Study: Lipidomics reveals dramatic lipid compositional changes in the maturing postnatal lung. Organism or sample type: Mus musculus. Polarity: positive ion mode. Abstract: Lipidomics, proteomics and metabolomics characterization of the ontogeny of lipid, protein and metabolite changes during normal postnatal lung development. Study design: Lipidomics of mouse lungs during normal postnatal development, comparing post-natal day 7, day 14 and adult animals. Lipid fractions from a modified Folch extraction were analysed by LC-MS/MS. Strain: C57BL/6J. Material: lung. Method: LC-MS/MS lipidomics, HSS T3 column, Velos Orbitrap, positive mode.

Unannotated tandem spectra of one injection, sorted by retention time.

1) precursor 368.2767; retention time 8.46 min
strong (>30%): 85.095 189.088 207.173 309.330 350.318
medium (5-30%): 119.096 133.062 137.080 144.139 157.006 163.203 213.099 224.942 227.186 285.052 308.314 323.275 324.081 324.933 326.988 351.354
weak (<5%): 161.120

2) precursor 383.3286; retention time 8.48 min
strong (>30%): 247.178 365.224 383.330
medium (5-30%): 103.049 104.134 137.106 155.121 163.161 175.124 176.076 203.129 239.204 243.193 253.239 271.178 283.226 323.169 325.295 338.138 339.017 347.249 366.143

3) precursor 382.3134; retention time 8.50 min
strong (>30%): 103.047 175.119 364.303 365.278
medium (5-30%): 221.204 242.120 252.272 284.314 319.213 322.276 323.052 337.254 337.972 338.863 340.303
weak (<5%): 243.068 308.216 311.343 327.118 328.326 354.351 366.144

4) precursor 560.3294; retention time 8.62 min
strong (>30%): 174.154 542.326
medium (5-30%): 156.126 502.291 515.488 516.789 524.439 525.205 543.206
weak (<5%): 225.263 257.219 366.354 383.460 457.228 472.322 497.341 500.228 501.117 530.771 534.945

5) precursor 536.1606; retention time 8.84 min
strong (>30%): 149.044 281.049 299.059 415.033
medium (5-30%): 167.054 184.072 221.083 223.062 239.093 341.015 344.973 359.025
weak (<5%): 225.041

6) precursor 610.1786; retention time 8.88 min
strong (>30%): 285.007 355.067
medium (5-30%): 149.044 221.082 239.093 281.049 299.059 344.974 400.981 415.033 418.992
weak (<5%): 167.054

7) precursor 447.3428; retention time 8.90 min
strong (>30%): 346.165 389.219 391.104
medium (5-30%): 149.022 259.011 329.162 335.042 344.185 345.157 360.180 361.188 373.190 374.196
weak (<5%): 147.116

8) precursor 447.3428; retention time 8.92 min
strong (>30%): 389.170 391.129
medium (5-30%): 141.162 289.065 307.147 392.147 429.267 431.069
weak (<5%): 390.129

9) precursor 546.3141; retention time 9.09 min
strong (>30%): 142.124 160.090 361.298 528.309
medium (5-30%): 260.246 327.324 392.247 405.194 444.472 469.951 483.475 487.219 498.772 502.007 502.906 505.137 524.459 527.126 529.267 538.475
weak (<5%): 430.188 486.186

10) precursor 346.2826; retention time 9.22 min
strong (>30%): 287.132 329.130
medium (5-30%): 85.096 86.063 195.125 207.093 216.183 265.119 283.168 286.294 288.176 290.205 301.135 302.890 304.270 328.227
weak (<5%): 166.126 171.066 292.027 305.215 314.107 330.058

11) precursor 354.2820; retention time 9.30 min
strong (>30%): 103.071 175.006 337.211
medium (5-30%): 336.405
weak (<5%): 309.182

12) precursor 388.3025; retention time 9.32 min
strong (>30%): 144.940 312.237 330.208 332.068 333.069 371.277
medium (5-30%): 85.002 86.036 146.089 209.233 210.141 227.159 228.152 247.037 313.209 329.018 331.221 344.203 345.055 346.125 347.281 372.211

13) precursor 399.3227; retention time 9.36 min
strong (>30%): 255.195 299.076 381.252
medium (5-30%): 129.039 198.999 269.180 273.160 338.996 341.131 357.240 363.344 382.207
weak (<5%): 112.967 175.157 191.179 227.161 254.250 285.202 300.041 325.142 353.198 356.138

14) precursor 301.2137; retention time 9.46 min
strong (>30%): 241.014 255.113 283.114
medium (5-30%): 109.086 135.037 145.120 159.158 170.202 173.116 199.110 242.015 242.953 244.168 256.108 257.244 259.081 260.023 260.963 265.224 284.132
weak (<5%): 209.179 245.257

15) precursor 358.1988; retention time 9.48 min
strong (>30%): 91.054 115.038 149.022 216.948 292.931 315.951 316.948
medium (5-30%): 198.965 279.861

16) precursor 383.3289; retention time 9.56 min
strong (>30%): 247.223 365.214
medium (5-30%): 163.082 175.139 189.171 217.121 253.214 271.184 322.946 325.156 339.165 341.248 355.395 366.179
weak (<5%): 161.129 225.071 248.190 285.213 309.178 313.334 324.209 342.084

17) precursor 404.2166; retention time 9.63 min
strong (>30%): 341.111 344.149 359.110 386.021 387.228
medium (5-30%): 151.085 191.134 210.079 223.270 231.109 263.100 265.101 285.206 322.901 328.850 335.199 346.362 347.189 358.298 359.758 360.972 369.333

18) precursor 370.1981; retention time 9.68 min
strong (>30%): 279.116 311.074 314.056 325.040 352.239
medium (5-30%): 85.064 112.128 191.092 209.146 307.208 310.061 313.203 325.989 328.089 329.162 353.092
weak (<5%): 214.029 257.291 295.007 327.203 335.121 340.194

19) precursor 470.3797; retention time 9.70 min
strong (>30%): 399.385 417.299 453.206
medium (5-30%): 286.154 292.356 381.335 407.308 410.319 411.159 425.182 425.996 426.986 435.179 452.177 456.183
weak (<5%): 271.206 376.755 413.046 429.025 435.924 457.892 461.713

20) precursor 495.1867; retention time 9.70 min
strong (>30%): 181.024 313.117 369.179 439.124 495.186
medium (5-30%): 127.015 179.045 195.039 209.055 227.044 283.107 439.196
weak (<5%): 255.168 383.059

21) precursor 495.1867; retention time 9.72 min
strong (>30%): 439.094
medium (5-30%): 369.241 435.073 440.263 477.411 478.105
weak (<5%): 437.286 450.158 450.876

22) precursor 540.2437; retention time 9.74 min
strong (>30%): 495.174
medium (5-30%): 495.946 506.950 522.281 523.214
weak (<5%): 262.253

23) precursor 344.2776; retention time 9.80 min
strong (>30%): 285.143
medium (5-30%): 85.068 183.087 284.226 286.115 299.187 326.205 327.190
weak (<5%): 281.262

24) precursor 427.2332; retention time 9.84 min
strong (>30%): 269.121
medium (5-30%): 111.074 129.027 287.151 382.970 409.093
weak (<5%): 367.040 391.294

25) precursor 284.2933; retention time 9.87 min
strong (>30%): 225.055 266.204 266.997
medium (5-30%): 125.155 187.017 193.062 211.229 222.990 224.006 226.107 227.195 238.860 243.038 248.202 252.295 256.248 267.741
weak (<5%): 183.018 185.189 209.042 214.211 242.037

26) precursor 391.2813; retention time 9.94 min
strong (>30%): 113.054 148.942 279.063
medium (5-30%): 166.969 189.184 261.106 333.258 346.994 373.215
weak (<5%): 275.048 348.841 374.245

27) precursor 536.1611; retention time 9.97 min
strong (>30%): 149.044 281.049 299.059 415.033
medium (5-30%): 167.054 184.071 221.083 223.062 239.093 341.015 344.973 359.025
weak (<5%): 225.040

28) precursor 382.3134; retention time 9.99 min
strong (>30%): 103.075 258.995 382.316
medium (5-30%): 240.984 266.279
weak (<5%): 149.179

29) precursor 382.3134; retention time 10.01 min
strong (>30%): 103.031 174.989 364.156 365.204
medium (5-30%): 157.010 247.243 282.111 284.186 313.246 321.951 323.082 327.154 337.367 338.390 347.255
weak (<5%): 107.121 241.235 273.320 310.230 325.163 339.051 356.939

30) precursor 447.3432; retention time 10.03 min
strong (>30%): 353.185 389.219
medium (5-30%): 149.022 165.030 273.219 297.124 346.165 374.197 391.140
weak (<5%): 241.059 344.186 345.154 360.181
